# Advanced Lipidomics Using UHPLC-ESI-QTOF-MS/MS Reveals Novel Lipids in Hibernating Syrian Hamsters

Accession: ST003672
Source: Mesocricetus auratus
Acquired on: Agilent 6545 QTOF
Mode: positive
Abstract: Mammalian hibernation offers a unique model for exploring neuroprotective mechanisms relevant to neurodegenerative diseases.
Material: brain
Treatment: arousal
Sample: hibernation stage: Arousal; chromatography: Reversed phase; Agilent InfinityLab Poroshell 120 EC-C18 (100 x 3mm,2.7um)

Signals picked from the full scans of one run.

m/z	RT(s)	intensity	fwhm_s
177.014	873	5.9e2	25
172.133	873	5.2e2	9
850.785	874	3.8e3	11
876.800	874	3.2e3	11
871.715	874	1.4e3	11
389.259	874	9.0e2	346
430.293	874	6.0e2	47
906.844	874	5.5e2	9
680.480	874	5.4e2	12
855.740	875	1.8e3	12
465.388	875	7.4e2	46
214.982	875	6.0e2	6
439.148	875	5.3e2	8
845.699	876	4.5e3	10
337.179	876	6.9e2	54
970.861	876	5.3e2	7
172.097	878	7.6e2	185
343.132	878	6.2e2	9
150.127	878	6.0e2	26
273.184	879	5.6e2	15
392.354	879	5.5e2	70
311.006	880	1.1e3	342
319.283	880	8.2e2	96
613.476	880	5.9e2	120
351.038	880	5.5e2	14
479.405	881	1.1e3	353
413.266	881	7.3e2	158
298.962	881	5.3e2	12
935.927	882	6.4e2	6
586.461	883	6.4e2	92
961.938	883	6.3e2	6
777.780	883	5.9e2	14
779.760	884	9.3e2	19
760.578	884	6.5e2	79
157.975	884	6.4e2	40
759.652	884	5.6e2	31
934.923	885	8.5e2	13
689.525	885	5.8e2	10
978.945	885	5.7e2	12
696.437	885	5.7e2	12
